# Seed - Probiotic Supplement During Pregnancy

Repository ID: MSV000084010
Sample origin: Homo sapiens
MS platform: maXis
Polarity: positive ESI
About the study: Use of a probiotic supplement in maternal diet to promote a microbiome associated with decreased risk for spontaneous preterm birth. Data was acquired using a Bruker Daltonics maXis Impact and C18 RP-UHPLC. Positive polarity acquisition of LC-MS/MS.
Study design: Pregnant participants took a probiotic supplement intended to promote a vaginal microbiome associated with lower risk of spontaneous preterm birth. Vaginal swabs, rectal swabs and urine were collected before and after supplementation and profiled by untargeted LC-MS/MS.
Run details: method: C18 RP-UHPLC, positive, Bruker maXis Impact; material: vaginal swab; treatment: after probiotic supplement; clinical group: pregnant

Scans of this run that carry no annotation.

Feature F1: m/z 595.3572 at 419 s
89.057:1 121.062:1 133.083:1 177.111:1 247.205:1 552.296:1 592.348:2 592.850:1 593.348:1 595.355:100

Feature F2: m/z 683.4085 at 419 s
133.083:2 177.108:1 577.343:1 617.371:1 625.346:1 680.399:1 680.897:2 681.137:1 681.412:1 683.409:100

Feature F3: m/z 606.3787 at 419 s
89.057:19 133.083:17 144.075:10 166.087:15 451.220:15 573.344:100 573.844:56 574.341:25 581.323:14 603.348:11

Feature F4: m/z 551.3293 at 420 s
89.059:1 102.066:1 121.062:1 133.083:2 147.074:1 227.201:1 419.218:1 548.320:2 548.824:2 551.329:100

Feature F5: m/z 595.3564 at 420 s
121.062:1 133.082:2 247.207:1 271.150:1 375.204:1 552.297:1 592.347:2 592.848:1 593.345:1 595.356:100

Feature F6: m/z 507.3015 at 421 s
133.082:1 227.197:1 240.102:1 247.197:1 331.172:1 375.190:1 504.293:1 504.795:2 505.296:1 507.302:100

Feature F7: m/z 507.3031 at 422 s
121.062:1 199.093:1 221.135:1 287.149:2 303.141:1 463.250:1 504.288:5 504.799:4 505.293:3 507.302:100

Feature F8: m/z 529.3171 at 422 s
121.062:2 341.302:5 342.304:2 526.308:3 526.809:3 527.308:3 529.315:100

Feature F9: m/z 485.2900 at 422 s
158.975:5 287.147:3 359.203:4 422.219:3 482.281:5 482.785:7 483.290:3 485.289:100

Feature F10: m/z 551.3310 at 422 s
133.084:2 548.324:5 548.828:3 549.327:4 551.331:100

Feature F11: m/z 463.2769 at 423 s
379.163:7 397.176:6 460.266:6 461.265:6 463.277:100

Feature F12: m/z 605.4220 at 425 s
385.177:2 386.189:2 573.345:2 573.837:2 585.336:2 602.360:3 603.400:3 605.424:100

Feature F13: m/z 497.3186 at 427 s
89.058:3 379.159:5 397.180:4 415.180:5 433.200:2 477.299:3 494.308:6 494.806:3 495.325:8 497.318:100

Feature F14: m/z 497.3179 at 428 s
89.058:5 133.081:3 379.158:2 397.168:2 415.184:2 433.192:2 477.288:2 494.312:3 495.341:2 497.319:100

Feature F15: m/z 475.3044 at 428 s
473.344:100 475.305:99

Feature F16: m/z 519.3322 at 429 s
395.132:2 516.828:4 517.370:39 519.330:100

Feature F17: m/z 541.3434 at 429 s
89.057:3 133.083:2 177.111:2 433.205:2 538.335:2 538.848:2 539.315:1 539.358:2 541.344:100

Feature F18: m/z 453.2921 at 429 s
89.054:4 133.084:5 337.207:3 450.286:9 450.785:7 451.272:3 453.292:100

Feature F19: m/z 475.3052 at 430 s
89.059:2 319.196:2 450.286:3 472.298:4 472.798:4 473.344:33 475.305:100

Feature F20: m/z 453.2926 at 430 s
133.086:3 450.285:8 450.788:3 453.291:100

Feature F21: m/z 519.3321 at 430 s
89.057:1 133.088:1 233.076:1 516.321:2 516.823:1 517.369:16 519.331:100

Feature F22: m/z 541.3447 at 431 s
89.055:1 133.082:2 538.332:2 539.353:2 541.344:100

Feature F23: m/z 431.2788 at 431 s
428.271:11 428.770:6 429.319:97 431.278:100

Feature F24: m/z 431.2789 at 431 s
95.084:5 428.269:6 428.766:5 429.316:46 431.279:100

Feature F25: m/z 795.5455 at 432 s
795.545:100

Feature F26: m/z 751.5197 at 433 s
751.317:1 751.519:100

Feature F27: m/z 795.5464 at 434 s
283.262:1 795.546:100

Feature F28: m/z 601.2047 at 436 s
89.058:10 133.083:6 233.076:40 255.230:25 381.096:34 382.097:12 479.171:17 563.856:8 598.358:10 601.204:100

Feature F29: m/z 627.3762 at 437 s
89.057:6 133.084:4 255.232:6 283.258:5 337.101:4 542.013:4 583.350:5 624.034:31 625.035:6 627.376:100

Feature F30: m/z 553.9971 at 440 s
89.057:13 133.082:27 255.230:19 283.178:4 519.328:6 519.829:5 550.630:3 551.991:12 552.330:10 553.996:100

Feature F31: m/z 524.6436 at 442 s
89.057:23 133.085:15 177.108:22 218.097:11 255.226:45 256.232:14 283.258:14 521.355:12 522.636:15 524.641:100

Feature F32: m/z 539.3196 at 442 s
536.322:35 539.320:100

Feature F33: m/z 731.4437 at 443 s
89.056:4 133.082:5 177.110:3 184.069:8 255.226:6 283.259:6 416.985:2 663.459:3 729.216:5 731.443:100

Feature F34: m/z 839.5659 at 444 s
283.262:1 837.492:1 839.564:100

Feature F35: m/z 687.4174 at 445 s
89.056:3 133.083:8 177.109:4 255.229:9 256.232:2 283.260:5 619.433:3 684.412:2 684.906:2 687.416:100

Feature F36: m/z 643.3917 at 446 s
89.056:8 133.084:12 177.108:5 255.228:13 283.262:5 325.192:8 326.198:5 337.104:6 338.113:3 643.391:100

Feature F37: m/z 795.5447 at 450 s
89.057:4 133.083:6 177.110:4 283.261:31 284.264:6 791.721:12 791.971:19 792.220:21 792.472:10 795.544:100

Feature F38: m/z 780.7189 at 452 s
89.056:4 133.083:6 177.111:7 283.261:36 284.267:6 747.433:4 747.695:5 769.463:6 769.707:5 780.714:100

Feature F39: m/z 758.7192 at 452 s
89.057:9 133.083:17 177.111:11 283.261:100 284.265:15 747.450:8 747.691:14 747.943:8 756.945:9 757.196:10

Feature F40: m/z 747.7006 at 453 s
89.058:3 133.084:5 177.111:4 283.262:31 284.266:7 736.440:5 736.688:3 745.940:2 746.187:4 747.697:100

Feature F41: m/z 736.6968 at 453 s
89.058:3 133.084:7 166.089:3 177.110:3 283.262:33 284.266:8 725.688:2 734.933:4 735.182:4 736.691:100

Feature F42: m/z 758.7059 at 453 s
133.083:8 184.071:16 283.262:34 284.265:10 725.430:18 725.687:21 725.936:14 726.183:12 747.696:11 758.707:100

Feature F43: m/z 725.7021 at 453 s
89.057:12 133.084:20 144.075:11 166.088:8 177.110:9 283.263:100 284.265:21 714.434:5 722.511:10 724.172:11

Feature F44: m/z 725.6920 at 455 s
133.084:3 144.076:4 283.265:25 284.269:7 692.676:4 692.922:6 714.435:5 714.682:8 722.520:9 725.691:100

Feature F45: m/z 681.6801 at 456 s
89.060:4 133.087:5 144.079:2 177.117:2 283.270:28 284.275:6 678.504:3 679.925:2 680.174:4 681.678:100

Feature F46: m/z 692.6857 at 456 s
133.090:3 177.116:2 283.270:16 284.276:3 681.425:4 681.674:2 681.929:2 690.937:2 691.183:2 692.684:100

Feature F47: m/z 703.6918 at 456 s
133.087:7 184.077:100 283.272:22 670.420:23 670.669:34 670.918:25 671.168:16 671.419:7 692.433:7 703.692:85

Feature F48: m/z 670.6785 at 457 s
89.061:2 133.087:3 144.079:2 177.116:2 283.270:19 284.273:4 659.659:2 668.915:3 669.166:3 670.671:100

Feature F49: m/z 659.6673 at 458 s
89.061:4 133.088:4 166.093:2 177.117:2 283.272:21 284.275:5 648.399:2 657.905:3 658.166:4 659.667:100

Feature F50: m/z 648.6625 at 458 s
89.062:2 102.069:1 133.089:4 144.081:2 177.116:2 283.271:24 284.276:4 646.905:4 647.156:4 648.659:100

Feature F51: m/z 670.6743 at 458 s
133.088:9 255.239:77 256.244:10 283.272:25 637.404:8 637.652:18 637.907:14 659.416:7 659.670:6 670.674:100

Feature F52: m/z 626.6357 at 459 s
133.087:5 255.235:48 256.238:8 283.267:20 284.271:5 623.044:15 624.048:11 624.876:4 625.129:5 626.635:100

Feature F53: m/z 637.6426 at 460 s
133.085:5 219.177:8 255.236:9 283.266:17 417.002:6 604.362:6 604.622:8 634.471:9 636.140:5 637.643:100

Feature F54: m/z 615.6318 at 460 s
89.060:3 133.087:3 144.076:2 177.114:3 233.069:2 283.267:22 284.271:5 613.875:6 614.123:6 615.628:100

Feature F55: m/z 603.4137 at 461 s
283.264:2 284.266:1 375.200:1 603.414:100

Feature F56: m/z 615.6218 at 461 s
133.084:10 277.097:9 283.266:38 284.266:7 582.350:14 582.603:15 582.858:13 613.871:12 614.118:9 615.620:100

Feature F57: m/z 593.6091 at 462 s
89.058:3 133.085:4 233.071:2 255.229:4 283.264:23 284.266:5 590.434:4 591.852:7 592.100:9 593.606:100

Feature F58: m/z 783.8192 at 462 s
89.058:1 144.077:2 283.264:13 284.266:2 739.784:2 768.810:2 769.137:2 781.804:3 782.140:2 783.816:100

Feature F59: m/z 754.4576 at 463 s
89.057:1 133.083:1 166.088:1 177.108:1 283.260:11 284.263:2 752.114:2 752.450:1 752.787:2 754.455:100

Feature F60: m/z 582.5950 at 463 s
89.060:4 133.083:6 233.066:6 255.229:10 256.233:3 283.261:26 284.264:5 580.838:7 581.086:6 582.594:100

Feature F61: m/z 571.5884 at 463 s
133.083:6 177.108:4 189.044:3 233.066:5 277.095:4 283.261:30 284.265:6 569.834:11 570.082:9 571.588:100

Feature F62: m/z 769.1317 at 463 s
283.259:11 724.770:24 725.104:28 725.438:17 725.777:7 739.448:7 739.776:5 765.533:5 766.540:4 769.132:100

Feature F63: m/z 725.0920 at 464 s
89.056:1 133.080:1 144.071:1 177.106:1 283.255:8 284.259:2 722.750:2 723.084:1 723.418:1 725.090:100

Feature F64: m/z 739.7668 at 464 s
283.255:9 695.406:2 695.743:2 710.415:2 724.759:3 725.092:3 737.421:2 737.761:2 738.094:2 739.766:100

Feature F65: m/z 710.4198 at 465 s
89.055:1 133.080:1 144.071:1 177.105:1 283.255:8 284.259:2 708.074:2 708.406:2 708.745:1 710.415:100

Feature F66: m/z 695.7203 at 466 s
89.053:1 133.076:1 144.067:1 177.100:1 283.246:8 284.250:1 693.378:2 693.714:2 694.048:1 695.719:100

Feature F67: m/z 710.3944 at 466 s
283.248:8 284.251:1 666.035:2 666.367:2 695.386:2 695.721:2 708.056:2 708.387:2 708.723:2 710.393:100

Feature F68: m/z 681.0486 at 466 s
89.053:1 133.077:1 144.067:1 177.101:1 283.247:10 284.250:2 678.704:2 679.038:2 679.374:1 681.044:100

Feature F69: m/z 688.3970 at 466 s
89.053:9 133.077:12 283.247:100 284.251:19 666.035:92 666.368:81 666.704:59 667.038:24 667.371:8 686.033:8

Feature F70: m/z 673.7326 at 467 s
89.053:9 133.077:13 144.067:5 177.100:7 283.247:100 284.250:19 377.194:6 651.361:12 651.694:12 652.026:8

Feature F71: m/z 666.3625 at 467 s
89.052:1 133.075:1 177.098:1 283.243:8 284.246:2 664.021:2 664.354:2 664.689:1 666.361:100

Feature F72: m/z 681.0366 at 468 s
283.243:7 284.247:1 636.677:1 637.014:1 666.025:2 666.360:1 678.694:2 679.030:2 679.365:2 681.036:100

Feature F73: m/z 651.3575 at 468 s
89.052:1 133.075:2 177.098:1 283.243:10 284.246:2 649.347:3 649.681:2 651.352:100

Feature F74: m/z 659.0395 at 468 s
89.052:7 133.075:11 283.243:100 284.247:19 377.189:7 636.678:54 637.012:61 637.346:35 637.681:16 657.009:6

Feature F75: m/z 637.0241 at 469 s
89.053:1 133.077:1 144.067:1 177.101:1 283.248:9 284.251:2 634.683:3 635.017:3 635.351:2 637.023:100

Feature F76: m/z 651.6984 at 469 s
133.077:1 283.248:7 284.251:2 622.350:1 636.688:2 637.023:1 649.358:2 649.690:3 650.024:2 651.697:100

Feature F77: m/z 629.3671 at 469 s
89.053:8 133.078:12 144.068:5 177.102:6 283.248:100 284.252:19 377.196:8 607.340:14 607.672:14 608.007:7

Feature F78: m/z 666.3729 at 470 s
283.247:10 622.012:59 622.349:58 622.683:29 623.019:14 627.335:5 627.673:5 636.688:6 651.694:5 666.372:100

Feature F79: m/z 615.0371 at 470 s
89.054:8 133.077:12 177.101:6 283.248:100 284.252:19 333.172:5 377.195:6

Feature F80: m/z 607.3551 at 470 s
89.055:1 133.081:2 144.071:1 177.106:1 283.255:13 284.259:3 605.348:4 605.683:4 607.353:100

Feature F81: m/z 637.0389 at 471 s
283.255:9 592.676:7 593.013:7 593.347:4 607.353:3 622.025:2 622.364:3 634.697:3 635.033:3 637.038:100

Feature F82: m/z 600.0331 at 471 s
89.056:8 133.080:11 144.071:5 177.105:6 283.255:100 284.259:19 333.181:5 377.205:8 578.338:4

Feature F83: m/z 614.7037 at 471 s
133.080:6 283.255:50 284.259:8 592.678:100 593.012:89 593.347:51 593.681:19 594.016:5 597.998:8 598.334:7

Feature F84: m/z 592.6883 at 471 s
89.055:8 133.080:12 177.106:7 283.255:100 284.258:19 377.205:4 590.673:37 591.007:31

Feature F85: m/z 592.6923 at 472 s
89.057:1 133.084:1 177.110:1 283.262:10 284.264:2 590.685:4 591.021:4 592.692:100

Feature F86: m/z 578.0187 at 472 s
89.058:1 133.084:2 144.075:1 177.110:1 283.262:16 284.265:3 377.214:1 576.010:6 576.345:5 578.015:100

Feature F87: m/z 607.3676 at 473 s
233.069:2 283.262:8 284.263:2 563.342:5 563.675:4 564.342:2 578.017:2 605.360:4 605.697:4 607.367:100

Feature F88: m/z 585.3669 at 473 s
89.058:9 133.084:11 283.262:100 284.266:18 377.215:8 563.340:68 563.675:59 564.008:29 564.343:11 568.661:10

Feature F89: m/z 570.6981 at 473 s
89.058:10 133.083:10 177.109:5 283.261:100 284.265:21 333.185:5 377.213:7 548.663:4

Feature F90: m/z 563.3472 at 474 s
89.059:2 133.085:2 196.086:1 233.070:1 283.265:15 284.268:3 377.215:1 561.341:7 561.675:5 563.346:100

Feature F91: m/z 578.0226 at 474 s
89.058:1 133.086:1 218.101:1 233.071:1 283.265:11 284.269:3 563.345:1 576.014:6 576.353:5 578.022:100

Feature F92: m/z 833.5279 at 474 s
133.085:1 283.265:7 284.267:1 830.518:1 831.022:1 831.526:1 833.528:100

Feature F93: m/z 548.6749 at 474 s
89.059:2 133.085:2 177.112:1 196.086:1 218.099:1 283.264:16 284.268:3 546.666:8 546.998:6 548.670:100

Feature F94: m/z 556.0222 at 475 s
89.058:11 133.085:11 144.076:6 283.264:100 284.268:19 377.220:9 533.993:16 534.329:16 534.661:9 554.378:6

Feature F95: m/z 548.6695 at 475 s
89.058:1 133.084:1 177.111:1 233.069:1 277.098:1 283.264:13 284.267:3 546.663:8 546.996:5 548.668:100

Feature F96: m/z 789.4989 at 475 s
89.058:1 133.084:1 283.263:7 284.267:1 786.490:1 786.992:1 789.498:100

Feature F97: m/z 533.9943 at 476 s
133.084:2 174.073:1 196.086:1 218.101:1 240.112:2 283.264:15 284.266:3 531.987:12 532.322:11 533.992:100

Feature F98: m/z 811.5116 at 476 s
133.084:1 283.264:8 284.263:1 307.263:1 767.485:2 767.985:2 768.488:1 808.504:1 809.564:1 811.511:100

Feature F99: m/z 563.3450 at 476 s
133.087:8 233.073:7 277.094:7 283.265:26 284.265:9 311.299:10 560.427:9 561.340:11 561.676:8 563.346:100

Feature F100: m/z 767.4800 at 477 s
133.083:1 283.262:5 284.266:1 764.469:1 764.974:1 767.480:100
